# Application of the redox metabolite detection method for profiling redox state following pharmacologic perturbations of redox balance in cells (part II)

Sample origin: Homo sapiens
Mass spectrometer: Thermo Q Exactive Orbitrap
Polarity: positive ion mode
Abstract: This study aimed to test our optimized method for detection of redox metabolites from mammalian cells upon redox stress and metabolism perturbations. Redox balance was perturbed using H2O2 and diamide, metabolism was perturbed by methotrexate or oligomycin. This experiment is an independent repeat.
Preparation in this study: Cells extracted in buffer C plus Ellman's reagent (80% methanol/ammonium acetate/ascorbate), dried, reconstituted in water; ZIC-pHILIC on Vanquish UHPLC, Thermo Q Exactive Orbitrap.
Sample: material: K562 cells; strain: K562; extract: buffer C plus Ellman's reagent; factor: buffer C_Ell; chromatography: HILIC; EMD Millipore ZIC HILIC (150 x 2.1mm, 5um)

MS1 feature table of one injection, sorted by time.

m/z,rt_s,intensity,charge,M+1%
263.106,631,6.3e4,-,-
150.112,631,5.5e4,-,-
448.112,631,5.3e4,-,-
170.129,631,5.3e4,-,-
174.992,631,4.7e4,-,-
253.008,633,5.4e5,-,-
184.081,633,2.9e5,-,-
492.007,633,2.8e5,-,-
233.026,633,2.6e5,-,-
276.155,633,2.1e5,-,-
383.399,633,1.8e5,-,-
146.980,633,1.5e5,-,-
287.052,633,1.3e5,-,-
241.048,633,1.3e5,-,-
328.010,633,9.5e4,-,-
664.115,633,8.9e4,-,-
431.383,633,8.8e4,-,-
950.819,633,8.6e4,-,-
237.107,633,8.4e4,-,-
164.008,633,7.7e4,-,-
358.233,633,7.3e4,-,-
464.372,633,6.8e4,-,-
327.044,633,6.6e4,-,-
300.201,633,5.0e4,-,-
788.611,633,4.8e4,-,-
184.066,635,4.3e5,-,-
262.103,635,4.2e5,-,-
213.015,635,1.4e5,-,-
253.102,635,1.0e5,-,-
155.106,635,6.3e4,-,-
169.133,635,5.3e4,-,-
128.107,635,5.1e4,-,-
142.948,637,5.7e5,-,-
221.076,637,4.8e5,-,-
436.865,637,3.7e5,-,-
338.075,637,3.5e5,-,-
203.006,637,2.4e5,-,-
261.107,637,2.3e5,-,-
262.906,637,2.1e5,-,-
276.084,637,2.1e5,-,-
97.028,637,1.9e5,-,-
243.097,637,1.7e5,-,-
452.843,637,1.5e5,-,-
357.933,637,1.1e5,-,-
332.884,637,9.7e4,-,-
252.997,637,9.5e4,-,-
125.090,637,9.4e4,-,-
218.984,637,9.0e4,-,-
254.086,637,9.0e4,-,-
360.883,637,7.7e4,-,-
550.821,637,6.8e4,-,-
151.111,637,6.6e4,-,-
205.085,637,6.1e4,-,-
179.990,637,6.1e4,-,-
434.334,637,5.8e4,-,-
172.133,637,5.5e4,-,-
278.202,637,5.1e4,-,-
89.060,637,4.9e4,-,-
138.055,639,4.7e5,-,-
209.059,639,4.6e5,-,-
176.961,639,2.3e5,-,-
166.086,639,8.1e4,-,-
305.000,639,7.3e4,-,-
230.042,639,5.1e4,-,-
416.860,642,8.9e5,-,-
438.841,642,7.6e5,-,-
460.823,642,3.1e5,-,-
336.893,642,2.8e5,-,-
218.124,642,2.4e5,-,-
288.083,642,1.8e5,-,-
240.924,642,1.7e5,-,-
212.032,642,1.7e5,-,-
145.049,642,1.6e5,-,-
433.886,642,1.1e5,-,-
402.977,642,1.1e5,-,-
482.805,642,9.3e4,-,-
658.740,642,8.7e4,-,-
373.911,642,8.0e4,-,-
259.956,642,6.5e4,-,-
141.018,642,6.3e4,-,-
136.931,642,6.1e4,-,-
680.720,642,4.6e4,-,-
414.883,644,6.9e5,1,15
306.094,644,3.1e5,-,-
184.082,644,3.1e5,-,-
357.055,644,2.8e5,-,-
475.094,644,2.5e5,-,-
638.926,644,2.3e5,-,-
504.964,644,2.1e5,-,-
660.908,644,1.9e5,-,-
267.038,644,1.8e5,-,-
196.961,644,1.6e5,-,-
610.182,644,1.1e5,-,-
184.059,644,9.7e4,-,-
260.052,644,9.2e4,-,-
293.097,644,8.8e4,-,-
278.063,644,8.4e4,-,-
120.966,644,7.5e4,-,-
404.940,644,5.4e4,-,-
500.022,646,3.1e5,-,-
482.996,646,2.9e5,-,-
134.027,646,2.4e5,-,-
278.994,646,2.0e5,-,-
174.039,646,1.8e5,-,-
256.927,646,1.7e5,-,-
376.970,646,1.5e5,-,-
700.917,646,1.4e5,-,-
88.021,646,1.4e5,-,-
233.113,646,1.4e5,-,-
207.005,646,1.2e5,-,-
602.942,646,1.2e5,-,-
224.072,646,9.5e4,-,-
950.818,646,9.0e4,-,-
483.103,646,8.8e4,-,-
478.959,646,8.7e4,-,-
195.101,646,8.6e4,-,-
100.112,646,8.5e4,-,-
320.020,646,8.4e4,-,-
160.042,646,7.8e4,-,-
474.947,646,6.9e4,-,-
120.055,646,6.6e4,-,-
456.974,646,6.5e4,-,-
399.346,646,6.1e4,-,-
448.362,646,5.3e4,-,-
278.909,646,5.1e4,-,-
239.138,648,9.6e5,1,16
248.087,648,8.0e5,1,10
184.048,648,7.5e5,-,-
171.005,648,6.3e5,-,-
109.028,648,4.0e5,-,-
358.875,648,1.3e5,-,-
301.016,648,1.2e5,-,-
260.196,648,1.1e5,-,-
528.838,648,1.1e5,-,-
231.061,648,9.5e4,-,-
854.119,648,9.4e4,-,-
212.103,648,8.9e4,-,-
156.042,648,8.6e4,-,-
786.597,648,8.2e4,-,-
88.039,648,7.3e4,-,-
244.092,648,6.7e4,-,-
211.169,648,6.7e4,-,-
414.005,648,6.6e4,-,-
377.010,648,6.3e4,-,-
291.639,648,6.2e4,-,-
116.034,648,6.1e4,-,-
114.055,648,5.3e4,-,-
181.070,650,1.0e6,-,-
430.861,650,4.8e5,-,-
192.987,650,4.4e5,-,-
132.065,650,4.2e5,-,-
360.139,650,3.9e5,-,-
389.131,650,3.6e5,-,-
133.061,650,3.4e5,-,-
192.050,650,2.7e5,-,-
127.039,650,1.9e5,-,-
233.026,650,1.8e5,-,-
761.585,650,1.3e5,-,-
298.992,650,1.3e5,-,-
81.033,650,1.2e5,-,-
398.993,650,1.2e5,-,-
184.139,650,1.2e5,-,-
190.034,650,1.2e5,-,-
414.970,650,1.1e5,-,-
112.050,650,9.3e4,-,-
512.948,650,9.1e4,-,-
230.026,650,8.9e4,-,-
496.969,650,8.5e4,-,-
334.089,650,8.0e4,-,-
72.081,650,7.8e4,-,-
280.103,650,7.0e4,-,-
159.076,650,6.9e4,-,-
176.103,650,6.1e4,-,-
128.070,650,6.0e4,-,-
220.117,650,6.0e4,-,-
248.031,650,5.0e4,-,-
447.067,652,7.2e5,-,-
261.036,652,6.2e5,-,-
313.029,652,6.0e5,-,-
120.065,652,5.5e5,-,-
324.058,652,3.9e5,-,-
231.011,652,3.2e5,-,-
225.015,652,2.3e5,-,-
210.060,652,2.3e5,-,-
226.180,652,2.1e5,-,-
247.047,652,2.1e5,-,-
219.005,652,2.0e5,-,-
250.999,652,1.7e5,-,-
226.128,652,1.7e5,-,-
194.117,652,1.7e5,-,-
212.084,652,1.6e5,-,-
150.055,652,1.3e5,-,-
746.096,652,1.2e5,-,-
184.007,652,1.2e5,-,-
368.063,652,1.1e5,-,-
205.154,652,1.0e5,-,-
421.334,652,1.0e5,-,-
295.149,652,1.0e5,-,-
148.080,652,9.4e4,-,-
215.094,652,8.5e4,-,-
